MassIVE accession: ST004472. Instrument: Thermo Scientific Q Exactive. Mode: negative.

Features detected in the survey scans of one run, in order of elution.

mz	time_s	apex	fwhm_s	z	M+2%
101.061	701	2.8e5	196	-	-
108.029	701	9.0e4	10	-	-
130.040	701	6.7e4	36	-	-
263.082	701	4.8e4	33	-	-
281.107	703	1.7e5	13	-	-
393.086	703	1.3e5	8	-	-
222.015	703	1.3e5	23	-	-
250.981	703	1.2e5	31	-	-
313.119	703	9.7e4	13	-	-
240.022	703	7.8e4	34	-	-
225.051	703	5.8e4	14	-	-
252.978	703	5.7e4	8	-	-
327.086	703	5.6e4	18	-	-
327.181	703	5.4e4	17	-	-
415.067	703	5.3e4	11	-	-
560.164	703	4.7e4	7	-	-
294.029	703	4.4e4	10	-	-
442.086	703	4.1e4	7	-	-
482.114	703	4.0e4	7	-	-
146.082	703	3.9e4	13	-	-
136.891	704	4.3e5	29	-	-
274.061	704	2.6e5	16	-	-
238.025	704	2.4e5	34	-	-
254.106	704	1.9e5	10	-	-
379.112	704	1.7e5	7	-	-
319.127	704	1.2e5	11	-	-
233.150	704	1.1e5	10	-	-
215.837	704	1.0e5	42	-	-
212.834	704	9.2e4	13	-	-
155.082	704	8.7e4	11	-	-
214.833	704	8.4e4	11	-	-
247.990	704	8.0e4	26	-	-
292.033	704	7.8e4	14	-	-
103.957	704	7.2e4	14	-	-
130.040	704	6.9e4	36	-	-
379.091	704	6.5e4	10	-	-
205.004	704	6.2e4	10	-	-
137.892	704	6.1e4	13	-	-
96.977	704	6.1e4	30	-	-
289.108	704	5.6e4	8	-	-
331.118	704	5.6e4	8	-	-
180.038	704	4.9e4	31	-	-
401.130	704	4.6e4	10	-	-
251.097	704	4.3e4	10	-	-
196.025	704	4.3e4	24	-	-
123.858	704	4.3e4	37	-	-
329.152	704	4.1e4	16	-	-
124.905	704	3.9e4	14	-	-
255.132	706	3.5e5	11	-	-
156.064	706	2.2e5	13	-	-
76.970	706	1.9e5	30	-	-
135.894	706	1.7e5	29	-	-
258.083	706	1.6e5	16	-	-
356.171	706	1.4e5	23	-	-
238.067	706	1.1e5	14	-	-
103.004	706	1.1e5	26	-	-
100.933	706	7.7e4	13	-	-
315.113	706	7.5e4	7	-	-
215.997	706	7.3e4	14	-	-
214.048	706	6.7e4	14	-	-
215.032	706	6.1e4	16	-	-
349.091	706	5.7e4	11	-	-
534.151	706	5.3e4	14	-	-
236.063	706	5.2e4	16	-	-
127.040	706	4.7e4	157	-	-
284.267	706	4.5e4	37	-	-
220.146	706	4.4e4	14	-	-
352.213	706	4.2e4	20	-	-
210.015	706	4.1e4	27	-	-
220.971	706	4.1e4	17	-	-
132.045	706	3.9e4	20	-	-
118.051	706	3.9e4	16	-	-
144.111	706	3.7e4	129	-	-
232.050	707	1.3e5	17	-	-
236.105	707	1.2e5	21	-	-
221.154	707	9.2e4	18	-	-
236.096	707	7.9e4	11	-	-
114.056	707	7.8e4	21	-	-
80.917	707	6.8e4	29	-	-
280.077	707	5.8e4	16	-	-
157.050	707	5.8e4	54	-	-
164.035	707	5.5e4	29	-	-
315.141	707	4.4e4	13	-	-
129.056	708	4.0e5	276	-	-
116.934	708	3.6e5	37	-	-
116.059	708	1.2e5	10	-	-
116.090	708	1.2e5	13	-	-
99.926	708	1.2e5	24	-	-
173.056	708	1.1e5	6	-	-
190.039	708	8.2e4	16	-	-
232.979	708	7.5e4	30	-	-
200.054	708	7.4e4	16	-	-
183.004	708	7.3e4	53	-	-
132.900	708	6.7e4	33	-	-
139.043	708	6.5e4	11	-	-
217.836	708	5.0e4	24	-	-
295.125	708	4.5e4	11	-	-
78.919	708	4.4e4	38	-	-
155.071	708	4.0e4	69	-	-
260.007	708	3.9e4	17	-	-
214.023	708	3.7e4	9	-	-
119.947	710	2.5e5	26	-	-
225.015	710	2.2e5	18	1	-
171.066	710	1.8e5	14	-	-
174.030	710	1.6e5	19	-	-
92.928	710	1.1e5	21	-	-
127.076	710	8.8e4	14	-	-
94.925	710	8.7e4	17	-	-
157.098	710	8.7e4	11	-	-
176.027	710	5.4e4	17	-	-
137.035	710	5.1e4	16	-	-
209.934	710	5.1e4	19	-	-
173.957	710	4.9e4	31	-	-
262.028	710	4.7e4	16	-	-
250.145	710	4.2e4	118	-	-
136.893	710	4.2e4	27	-	-
208.934	711	4.4e5	23	-	-
210.931	711	1.6e5	23	-	-
210.999	711	1.6e5	37	-	-
87.020	711	9.6e4	49	-	-
173.004	711	7.1e4	19	-	-
188.905	711	6.7e4	31	-	-
304.039	711	3.8e4	17	-	-
195.906	713	9.7e4	24	-	-
166.014	713	8.0e4	49	-	-
286.912	713	6.0e4	14	-	-
185.082	713	4.5e4	34	-	-
180.030	713	3.8e4	36	-	-
126.950	713	3.7e4	40	-	-
154.947	714	2.2e5	30	-	-
201.049	716	9.6e4	20	-	-
139.999	716	8.1e4	9	-	-
272.883	716	5.3e4	16	-	-
232.924	716	4.8e4	17	-	-
176.983	716	4.7e4	10	-	-
224.056	716	4.3e4	10	-	-
290.037	716	3.9e4	16	-	-
165.019	717	2.2e5	14	1	-
196.994	717	1.6e5	33	-	-
313.931	717	9.3e4	16	-	-
96.009	717	5.6e4	27	-	-
126.859	719	3.9e4	37	-	-
99.006	720	2.9e5	34	-	-
181.009	720	1.5e5	19	-	-
246.981	720	6.8e4	27	-	-
204.970	721	1.0e5	16	-	-
187.097	721	9.6e4	9	-	-
101.981	721	4.9e4	23	-	-
236.953	723	1.8e5	24	-	-
347.140	723	7.7e4	9	-	-
256.995	723	5.4e4	16	-	-
348.139	724	2.6e5	13	-	-
143.991	724	9.6e4	23	-	-
285.001	727	1.9e5	7	-	-
116.972	727	1.5e5	26	-	-
312.988	727	1.4e5	21	-	-
145.030	729	1.1e5	13	-	-
160.089	729	8.9e4	20	-	-
283.141	729	5.5e4	16	-	-
118.969	729	5.3e4	30	-	-
72.009	729	5.3e4	105	-	-
74.999	730	3.6e5	6	-	-
73.020	730	2.6e5	6	-	-
289.050	730	1.1e5	14	-	-
475.133	730	7.4e4	8	-	-
158.126	730	5.9e4	61	-	-
330.113	730	5.1e4	8	-	-
181.009	730	4.7e4	4	-	-
409.103	730	3.8e4	14	-	-
143.023	731	3.7e5	13	-	-
470.227	731	2.7e5	17	-	-
245.218	731	2.1e5	6	-	-
135.045	731	1.9e5	221	-	-
158.939	731	1.3e5	14	-	-
207.058	731	1.2e5	13	-	-
219.175	731	7.0e4	47	-	-
265.002	731	6.0e4	25	-	-
197.093	731	4.9e4	17	-	-
469.224	731	4.3e4	10	-	-
219.009	733	1.4e5	10	-	-
221.154	733	9.4e4	10	-	-
222.054	733	7.7e4	21	-	-
136.863	733	4.9e4	6	-	-
534.222	733	4.2e4	7	-	-
120.987	733	4.2e4	90	-	-
281.037	733	4.1e4	13	-	-
167.135	734	2.0e5	10	-	-
110.045	734	1.7e5	6	-	-
222.944	734	1.4e5	7	-	-
184.153	734	1.1e5	10	-	-
149.113	734	1.1e5	10	-	-
174.037	734	1.0e5	22	-	-
185.039	734	6.7e4	7	-	-
326.097	734	6.3e4	29	-	-
407.136	734	5.8e4	15	-	-
258.073	734	5.2e4	34	-	-
114.992	734	4.5e4	15	-	-
99.020	734	4.0e4	105	-	-
259.076	736	4.1e5	32	-	-
219.046	736	1.9e5	21	-	-
